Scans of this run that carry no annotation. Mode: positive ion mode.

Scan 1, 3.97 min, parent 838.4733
136.0388 0.02; 327.1775 0.01; 338.1932 0.01; 421.2720 0.01; 501.2668 0.02; 502.2741 0.01; 520.3480 0.01; 572.3066 0.01; 573.3104 0.01; 612.2963 0.01; 679.3822 0.01; 707.3757 0.01; 725.3887 0.09; 726.3914 0.04; 727.4015 0.01; 835.4223 0.01; 835.5511 0.01; 836.3835 0.01; 836.4228 0.01; 836.4998 0.01; 836.5624 0.01; 838.4755 1.00

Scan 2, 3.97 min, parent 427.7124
86.0492 0.97; 95.9992 0.14; 195.0622 0.36; 267.0922 0.21; 271.1251 0.15; 297.1611 0.14; 305.1246 0.18; 348.1648 0.90; 348.6640 0.42; 349.1644 0.14; 370.6771 0.17; 371.1653 1.00; 371.6707 0.62; 376.1397 0.14; 377.1875 0.15; 380.1729 0.22; 408.1737 0.17; 411.1847 0.21; 412.1736 0.17; 425.1629 0.34; 426.1826 0.47; 427.7137 0.99

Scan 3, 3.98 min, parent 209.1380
80.9852 0.09; 83.0118 0.13; 111.0131 0.41; 121.0356 0.14; 123.0230 0.10; 124.0234 0.24; 134.0599 0.10; 137.0329 0.17; 139.0495 1.00; 140.0520 0.11; 151.0503 0.30; 153.0692 0.44; 154.0308 0.11; 165.0667 0.13; 166.0782 0.11; 167.0860 0.15; 168.0516 0.12; 180.0966 0.14; 181.0456 0.11; 182.0559 0.11; 183.0410 0.13; 209.1385 0.27

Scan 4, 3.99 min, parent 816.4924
86.0487 0.14; 136.0386 1.00; 137.0422 0.09; 157.0997 0.07; 185.0994 0.08; 235.0849 0.09; 245.1638 0.12; 249.1385 0.04; 277.1360 0.04; 310.1970 0.07; 338.1941 0.44; 339.1964 0.09; 348.1789 0.10; 473.2700 0.28; 474.2734 0.08; 501.2667 0.78; 502.2698 0.21; 503.2734 0.04; 572.3068 0.65; 573.3103 0.22; 685.3943 0.11; 686.3955 0.04

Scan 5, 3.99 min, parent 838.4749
86.0477 0.01; 120.0399 0.01; 136.0383 0.02; 211.1176 0.01; 338.1946 0.01; 421.2740 0.01; 473.2705 0.01; 501.2667 0.02; 520.3470 0.01; 612.3004 0.01; 679.3831 0.01; 680.3899 0.01; 725.3891 0.10; 726.3932 0.04; 727.3903 0.01; 834.5240 0.01; 835.4058 0.02; 835.5262 0.02; 836.3062 0.01; 836.4096 0.02; 836.4708 0.02; 838.4761 1.00

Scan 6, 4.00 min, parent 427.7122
80.9840 0.41; 86.0484 1.00; 120.0414 0.22; 151.0398 0.17; 156.0702 0.19; 195.0615 0.45; 271.1234 0.22; 283.1284 0.23; 311.1253 0.21; 315.1143 0.20; 348.1633 0.48; 348.6633 0.20; 371.1686 0.46; 371.6703 0.31; 380.1701 0.24; 408.1317 0.20; 408.1776 0.26; 409.1991 0.18; 425.1806 0.50; 426.1465 0.47; 426.1926 0.67; 427.7153 0.48

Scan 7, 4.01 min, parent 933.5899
86.0475 0.03; 120.0427 0.03; 136.0377 0.03; 211.1184 0.03; 228.1461 0.04; 229.1318 0.03; 247.1584 0.09; 275.1561 0.04; 320.1457 0.05; 338.1911 0.03; 437.3041 0.03; 501.2647 0.03; 520.3361 0.03; 572.3036 0.03; 619.4160 0.03; 677.3723 0.02; 930.4427 0.04; 930.5685 0.09; 931.3674 0.03; 931.4561 0.05; 931.5345 0.07; 933.5900 1.00

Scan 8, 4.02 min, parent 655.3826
70.0135 0.21; 86.0491 0.03; 131.0803 0.04; 140.1068 0.03; 156.0684 0.04; 183.1201 0.66; 184.1237 0.08; 211.1185 0.27; 212.1216 0.04; 217.1083 0.03; 228.1471 0.85; 229.1485 0.11; 245.1046 0.04; 253.1343 0.03; 281.1314 1.00; 282.1350 0.15; 400.2113 0.04; 428.2108 0.23; 429.2136 0.08; 525.2698 0.07; 526.2719 0.03; 652.3715 0.05

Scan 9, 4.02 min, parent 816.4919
86.0489 0.16; 136.0389 1.00; 137.0422 0.06; 157.1009 0.04; 185.0984 0.11; 235.0860 0.10; 245.1640 0.09; 310.1984 0.06; 338.1939 0.50; 339.1970 0.08; 348.1795 0.09; 473.2708 0.30; 474.2722 0.08; 501.2672 0.86; 502.2706 0.26; 503.2723 0.05; 521.2925 0.04; 572.3066 0.74; 573.3093 0.28; 574.3141 0.05; 685.3975 0.12; 686.3965 0.06

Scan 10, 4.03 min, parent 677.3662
86.0489 0.03; 120.0403 0.03; 183.1210 0.01; 195.0599 0.01; 207.0859 0.02; 228.1451 0.01; 245.1049 0.01; 250.1311 0.01; 281.1297 0.01; 298.0935 0.01; 363.1776 0.02; 422.1967 0.02; 427.7159 0.01; 494.2696 0.12; 495.2735 0.04; 674.2772 0.02; 674.3209 0.02; 674.3593 0.02; 674.4162 0.02; 675.2779 0.02; 675.3666 0.02; 677.3661 1.00

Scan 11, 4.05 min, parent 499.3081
70.0136 0.04; 72.0303 0.06; 80.9842 0.06; 86.0490 1.00; 87.0540 0.07; 120.0414 0.10; 132.0638 0.07; 142.1233 0.13; 156.0683 0.21; 157.0993 0.13; 180.0724 0.08; 184.0695 0.04; 185.0974 0.04; 195.0590 0.17; 196.1064 0.05; 226.1214 0.05; 227.1164 0.07; 245.1632 0.18; 255.1138 0.26; 256.1151 0.05; 496.1953 0.05; 497.2339 0.07

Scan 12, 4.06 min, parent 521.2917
86.0504 0.02; 95.9986 0.04; 164.0748 0.02; 179.0865 0.03; 180.0728 0.03; 184.1410 0.03; 195.0576 0.06; 207.0878 0.06; 208.0722 0.04; 225.0958 0.02; 295.1092 0.34; 296.1136 0.06; 338.1921 0.05; 362.1925 0.09; 390.1890 0.03; 408.2020 0.87; 409.2049 0.19; 410.2095 0.03; 518.2140 0.03; 519.2141 0.04; 519.2916 0.03; 521.2902 1.00

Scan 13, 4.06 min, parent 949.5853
86.0490 0.02; 263.1550 0.06; 291.1526 0.03; 309.1997 0.02; 310.1962 0.02; 320.1440 0.03; 338.1950 0.04; 437.2679 0.03; 517.3433 0.02; 520.3090 0.04; 521.2916 0.12; 522.2952 0.03; 538.3213 0.02; 619.3842 0.03; 630.4235 0.09; 631.4284 0.03; 708.4337 0.04; 946.4985 0.02; 946.5623 0.02; 947.4973 0.03; 947.5532 0.04; 949.5858 1.00

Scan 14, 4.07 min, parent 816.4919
86.0488 0.18; 120.0411 0.13; 136.0390 1.00; 157.1009 0.14; 185.1003 0.10; 235.0842 0.17; 245.1642 0.10; 315.1572 0.09; 338.1937 0.47; 339.1974 0.10; 348.1820 0.13; 450.2507 0.12; 473.2702 0.34; 474.2781 0.10; 501.2672 0.85; 502.2681 0.22; 572.3075 0.78; 573.3101 0.21; 685.3953 0.14; 814.3105 0.09; 814.3584 0.09; 814.4459 0.13

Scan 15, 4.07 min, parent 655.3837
70.0132 0.15; 86.0489 0.10; 120.0404 0.07; 140.1095 0.06; 183.1201 0.58; 195.0618 0.07; 211.1192 0.32; 228.1476 0.61; 229.1322 0.17; 253.1312 0.06; 281.1316 1.00; 282.1342 0.17; 315.1547 0.09; 400.2172 0.07; 428.2095 0.31; 429.2119 0.10; 525.2669 0.07; 652.2939 0.09; 652.3752 0.11; 653.2603 0.09; 653.3213 0.09; 653.3643 0.11

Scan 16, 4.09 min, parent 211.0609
115.0123 0.06; 123.0141 0.07; 124.0243 0.15; 139.0498 0.44; 139.0893 0.04; 140.0126 0.05; 140.0521 0.05; 142.0287 0.04; 153.0664 0.06; 166.0314 0.08; 167.0292 0.18; 168.0362 0.09; 169.0443 1.00; 170.0475 0.10; 185.0428 0.08; 192.0416 0.04; 193.0480 0.88; 194.0508 0.16; 194.1115 0.04; 197.0556 0.04; 209.1391 0.18; 211.0610 0.70

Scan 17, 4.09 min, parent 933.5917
86.0481 0.02; 120.0427 0.02; 196.1060 0.01; 211.1190 0.01; 229.1328 0.02; 247.1589 0.09; 248.1621 0.01; 275.1583 0.03; 297.1621 0.01; 309.2017 0.03; 320.1447 0.02; 422.2932 0.01; 507.3901 0.01; 606.3616 0.01; 620.4714 0.02; 930.3832 0.01; 930.4820 0.03; 930.5752 0.04; 931.4117 0.02; 931.4993 0.03; 931.5721 0.03; 933.5894 1.00

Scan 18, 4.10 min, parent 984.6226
86.0484 0.03; 152.0728 0.03; 211.1181 0.04; 267.1874 0.04; 310.1952 0.03; 390.2276 0.05; 393.2404 0.03; 437.2661 0.04; 489.3021 0.07; 570.3269 0.06; 572.3419 0.16; 573.3442 0.06; 619.3826 0.03; 649.3933 0.03; 669.4058 0.04; 671.4168 0.11; 672.4183 0.03; 742.4542 0.04; 855.5387 0.03; 982.5007 0.04; 982.5931 0.03; 984.6208 1.00

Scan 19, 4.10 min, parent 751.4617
86.0493 0.14; 120.0415 0.04; 183.1198 0.06; 217.1103 0.10; 228.1479 0.10; 229.1317 0.30; 245.1037 0.05; 281.1259 0.04; 338.1568 0.07; 354.2274 0.05; 376.2094 0.05; 437.2337 0.04; 467.3179 0.05; 473.2651 0.05; 638.3717 0.12; 639.3855 0.04; 748.3358 0.10; 748.3967 0.11; 748.4686 0.20; 749.3282 0.09; 749.4034 0.11; 751.4612 1.00

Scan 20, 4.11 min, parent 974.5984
211.1179 0.01; 338.1937 0.01; 339.1971 0.01; 437.2722 0.01; 438.2739 0.01; 520.3094 0.01; 521.3079 0.01; 539.3282 0.01; 619.3793 0.01; 620.3820 0.02; 621.3951 0.01; 638.3940 0.01; 708.4305 0.01; 709.4324 0.02; 710.4366 0.01; 861.5182 0.02; 862.5126 0.01; 971.5595 0.01; 972.4505 0.01; 972.5495 0.01; 972.6248 0.01; 974.5992 1.00

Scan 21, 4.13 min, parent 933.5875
86.0487 0.07; 183.1218 0.04; 229.1274 0.06; 245.0995 0.04; 247.1592 0.12; 275.1570 0.04; 309.2037 0.04; 320.1447 0.06; 392.2073 0.03; 470.2249 0.03; 475.2823 0.03; 482.2060 0.03; 483.2721 0.05; 507.2782 0.03; 520.3012 0.03; 527.2828 0.03; 606.3384 0.04; 930.4969 0.18; 931.3058 0.03; 931.4145 0.06; 931.4899 0.13; 933.5898 1.00

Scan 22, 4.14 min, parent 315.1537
80.9843 0.13; 105.0276 0.09; 120.0409 0.14; 122.0567 0.19; 137.0267 0.11; 138.0433 0.20; 149.0261 0.14; 160.0426 0.11; 167.0856 1.00; 168.0907 0.10; 184.0471 0.42; 190.0560 0.09; 202.0599 0.09; 211.1237 0.11; 214.0633 0.10; 225.0665 0.13; 268.1183 0.10; 271.1609 0.12; 313.1048 0.13; 313.1373 0.13; 313.1774 0.14; 315.1551 0.17

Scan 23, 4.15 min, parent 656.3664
70.0134 0.14; 71.0178 0.01; 156.0674 0.02; 183.1192 0.04; 184.0694 0.01; 195.0586 0.01; 211.1170 0.01; 217.1104 0.02; 229.1313 1.00; 230.1351 0.14; 231.1368 0.01; 245.1069 0.01; 253.1322 0.03; 281.1314 0.44; 282.1349 0.07; 400.2144 0.02; 428.2094 0.04; 429.2138 0.01; 653.2871 0.01; 653.3538 0.01; 654.3005 0.01; 654.3563 0.01

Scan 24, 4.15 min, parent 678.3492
86.0501 0.03; 120.0401 0.02; 180.1081 0.02; 183.1199 0.02; 191.0430 0.02; 207.0876 0.03; 228.1467 0.02; 229.1305 0.03; 382.1644 0.05; 383.1646 0.01; 422.1955 0.03; 468.2047 0.02; 495.2520 0.07; 496.2592 0.03; 565.2623 0.30; 566.2640 0.08; 567.2695 0.02; 675.2870 0.02; 675.3634 0.02; 676.2987 0.02; 676.3483 0.02; 678.3506 1.00

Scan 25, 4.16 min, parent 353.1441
95.0043 0.05; 95.9999 0.04; 120.0407 0.04; 137.0228 0.07; 160.0430 0.05; 171.0574 0.04; 191.0493 0.04; 216.0773 0.04; 226.0648 0.06; 242.0659 0.04; 244.0793 0.04; 265.0952 0.04; 267.0975 0.04; 280.1194 0.04; 282.0956 0.04; 309.1112 0.06; 311.1254 0.04; 324.1072 0.04; 334.1320 0.04; 351.1127 0.08; 351.1564 0.07; 353.1440 1.00

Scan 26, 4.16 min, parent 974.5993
86.0491 0.03; 225.0990 0.02; 229.1290 0.03; 251.1171 0.02; 310.1974 0.01; 338.1945 0.02; 354.2253 0.02; 364.2130 0.01; 377.1752 0.02; 463.2852 0.01; 521.3070 0.02; 527.2758 0.04; 620.3873 0.02; 645.4041 0.02; 678.3484 0.03; 734.4449 0.02; 861.5126 0.03; 971.4116 0.01; 971.5169 0.03; 972.4332 0.02; 972.5749 0.04; 974.5990 1.00

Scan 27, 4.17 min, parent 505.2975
122.0570 0.06; 132.0422 0.15; 150.0567 1.00; 151.0602 0.08; 178.0563 0.64; 179.0587 0.05; 195.0604 0.09; 219.1243 0.26; 220.1256 0.03; 236.1162 0.13; 245.1057 0.03; 247.1223 0.10; 264.1179 0.04; 275.1199 0.16; 276.1234 0.03; 291.1515 0.04; 349.2119 0.22; 350.2135 0.04; 502.2422 0.03; 503.2158 0.05; 503.2740 0.04; 505.2980 0.06

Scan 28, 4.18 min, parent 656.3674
70.0136 0.15; 86.0492 0.04; 120.0407 0.03; 156.0678 0.03; 163.0061 0.02; 183.1191 0.06; 184.0778 0.09; 195.0596 0.04; 211.1173 0.03; 217.1087 0.02; 228.1470 0.03; 229.1314 1.00; 230.1340 0.15; 253.1336 0.04; 281.1311 0.47; 282.1353 0.08; 329.1641 0.03; 428.2100 0.06; 429.2122 0.02; 653.3094 0.03; 653.3644 0.04; 654.2872 0.05

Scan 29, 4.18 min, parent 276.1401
80.9841 0.02; 91.0081 0.03; 95.0029 0.02; 110.0177 0.12; 123.0316 0.02; 124.0723 0.03; 136.0386 0.03; 137.0230 0.04; 160.0477 0.02; 163.0594 0.02; 166.0910 1.00; 167.0950 0.13; 176.0735 0.03; 192.0739 0.03; 200.0777 0.03; 202.0598 0.03; 216.0793 0.03; 230.0939 0.03; 235.0746 0.02; 256.1135 0.02; 274.1367 0.05; 276.1403 0.09

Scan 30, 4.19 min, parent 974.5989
86.0507 0.03; 136.0406 0.02; 211.1165 0.02; 229.1299 0.02; 251.1172 0.03; 320.1461 0.03; 354.2228 0.02; 377.1711 0.03; 438.2684 0.02; 467.3184 0.04; 527.2802 0.03; 546.3286 0.02; 620.3856 0.02; 645.3958 0.02; 734.4454 0.04; 861.5144 0.03; 971.5173 0.03; 971.5748 0.04; 972.4566 0.03; 972.5414 0.05; 972.6497 0.02; 974.5991 1.00

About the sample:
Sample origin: Paenibacillus peoriae
Instrument: impact HD
Time: day 7
Material: ground coffee culture extract
Extract: 50% methanol in water
Study: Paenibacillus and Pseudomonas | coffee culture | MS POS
